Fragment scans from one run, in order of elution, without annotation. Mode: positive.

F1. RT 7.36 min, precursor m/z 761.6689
strong (>30%): 184.0732 746.6017
medium (5-30%): 185.0758
weak (<5%): 186.0774 759.1937

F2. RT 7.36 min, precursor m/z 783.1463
strong (>30%): 761.6371 778.5718
medium (5-30%): 184.0724 361.2722 387.2876 418.3047 637.5516
weak (<5%): 389.3023 392.2909

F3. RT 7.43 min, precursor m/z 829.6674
strong (>30%): 361.2723 752.5548 829.6746
medium (5-30%): 184.0726 392.2914 611.5372 771.6044
weak (<5%): 294.3141 484.2808 734.5481

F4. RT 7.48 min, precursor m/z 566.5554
strong (>30%): 264.2677 548.5361
medium (5-30%): 236.2368 252.2671 282.2786 518.5331 530.5227
weak (<5%): 224.2349 278.2775 518.5068

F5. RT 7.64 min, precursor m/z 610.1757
strong (>30%): 313.2734 337.2730 575.5021
medium (5-30%): 311.2573 339.2888 355.0692 593.5115 610.1808
weak (<5%): 263.2358 299.0602

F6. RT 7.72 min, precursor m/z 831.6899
strong (>30%): 184.0730 799.6629 831.6909
medium (5-30%): 773.6417

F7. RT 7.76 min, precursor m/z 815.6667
strong (>30%): 184.0731
medium (5-30%): 185.0758
weak (<5%): 813.0204

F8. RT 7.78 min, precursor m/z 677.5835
strong (>30%): 641.5059
medium (5-30%): 59.0622 149.0217 167.0302 617.1715 677.5791
weak (<5%): 436.3356

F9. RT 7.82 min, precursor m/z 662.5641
strong (>30%): 601.5222 662.5732
medium (5-30%): 337.2715 339.2867 363.2953 365.3013 440.3748 601.4606 627.5305 645.5457
weak (<5%): 265.2497 339.2981

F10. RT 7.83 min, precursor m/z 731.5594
strong (>30%): 184.0726 339.2881 340.2919 392.2919 393.2934 590.5544 601.5148 645.5415 662.5662
medium (5-30%): 135.1157 308.3034 337.2715 363.2912 365.3039 627.5315
weak (<5%): 149.1320 307.2982 462.2958

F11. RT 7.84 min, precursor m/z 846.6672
strong (>30%): 788.6127 825.6669
medium (5-30%): 184.0726 784.5784
weak (<5%): 684.6483 787.5600

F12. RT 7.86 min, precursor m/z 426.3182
strong (>30%): 149.0236
medium (5-30%): 167.0337 191.0712 279.1591 391.2849
weak (<5%): 209.0816

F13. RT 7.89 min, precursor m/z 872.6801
strong (>30%): 184.0734 799.6635 814.6807

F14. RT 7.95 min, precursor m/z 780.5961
strong (>30%): 748.6166
medium (5-30%): 184.0732 361.2725 420.3233 607.5612
weak (<5%): 639.5700 721.4780

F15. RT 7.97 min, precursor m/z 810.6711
strong (>30%): 184.0732 627.5856 630.6157 750.5746 751.5776 792.6685
medium (5-30%): 264.2682 612.6049 626.5825 648.6260 751.5190
weak (<5%): 627.5295

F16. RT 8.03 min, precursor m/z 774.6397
strong (>30%): 184.0729 577.5163 774.6340
medium (5-30%): 313.2726 339.2883 612.5510
weak (<5%): 185.0762 595.5268

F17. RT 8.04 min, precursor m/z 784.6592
strong (>30%): 184.0730 774.6348
medium (5-30%): 313.2729 339.2888 577.5151 604.5979 612.5530 766.6512 784.6588
weak (<5%): 264.2673

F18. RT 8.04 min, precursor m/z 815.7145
strong (>30%): 184.0736 799.6624
medium (5-30%): 185.0761 186.0777 774.6313 784.5779 797.6694
weak (<5%): 766.6510 813.0774

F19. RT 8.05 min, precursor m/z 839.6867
strong (>30%): 184.0728 815.6838 827.6917 839.6919
weak (<5%): 799.6611

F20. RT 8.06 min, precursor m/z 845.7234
strong (>30%): 184.0726 787.6613 827.6901 839.6906
medium (5-30%): 787.5923 815.6843 839.6204 845.7111

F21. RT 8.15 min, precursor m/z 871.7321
strong (>30%): 813.6796 850.6630
medium (5-30%): 184.0723 871.7319
weak (<5%): 824.6482

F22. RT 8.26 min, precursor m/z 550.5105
strong (>30%): 149.0593 150.0620 419.3510 420.3512 421.3553 476.4180 477.4181 550.5095
medium (5-30%): 151.0662 163.1102 164.1139 167.0701 168.0727 169.0754 475.2646 475.3091 475.4114 533.4836

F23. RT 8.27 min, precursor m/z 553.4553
strong (>30%): 420.3506 421.3566 477.4166 550.5050 550.6257 553.4540
medium (5-30%): 149.0576 150.0637 151.0633 163.1111 168.0717 419.3499 476.4134 533.4785
weak (<5%): 164.1140 167.0691 220.1758 475.4141

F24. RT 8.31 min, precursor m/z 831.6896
strong (>30%): 823.6619
medium (5-30%): 640.5958 764.5876 831.6902
weak (<5%): 184.0726

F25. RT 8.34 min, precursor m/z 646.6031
strong (>30%): 236.2369 590.5869
medium (5-30%): 250.2517 254.2480 262.2522 264.2677 608.5953 628.5989 646.6035
weak (<5%): 224.2365 238.2527 268.2643 560.5709 572.5728 590.6367 598.5969 608.4611 610.5876

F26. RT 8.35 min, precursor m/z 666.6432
strong (>30%): 236.2374 590.5832 628.5978 666.6392
medium (5-30%): 59.0630 250.2522 262.2524 264.2670 337.2720 369.3340 572.5706 608.5994 630.6082 631.5553 646.6027 648.6129 648.6303
weak (<5%): 610.5993

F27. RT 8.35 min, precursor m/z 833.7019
strong (>30%): 184.0727 590.5823 666.6362 833.7012
medium (5-30%): 236.2363 262.2513 264.2670 608.5903 628.6009 630.6102 631.5587 646.6061 648.6219 650.5781 774.5031 774.5738 775.6443
weak (<5%): 250.2516

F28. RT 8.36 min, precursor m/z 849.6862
strong (>30%): 833.6927
medium (5-30%): 184.0732 590.5857 666.6197 790.6002
weak (<5%): 608.5937 628.5983 631.5577 646.6069 648.6201 650.5814 762.5959 774.5062 774.5749 791.6238 823.6632 834.6708

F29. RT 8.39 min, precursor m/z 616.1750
strong (>30%): 419.3506 475.4124 548.5010 616.1747
medium (5-30%): 149.0593 167.0700 262.2522 413.2649 531.4730 557.1595 581.5419
weak (<5%): 163.1111 205.1245 219.1758 250.2523 301.1362 342.3094 548.3818

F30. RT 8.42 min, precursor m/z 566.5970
strong (>30%): 147.0438 165.0549 221.1162 259.1700 529.4596
medium (5-30%): 203.1073 473.3956
weak (<5%): 59.0622 188.0830 277.1803

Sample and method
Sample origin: Homo sapiens
Material: plasma
Project: Metabolomics Workbench ST000668 - GNPS - Diet manipulation on the lipidome
Keywords: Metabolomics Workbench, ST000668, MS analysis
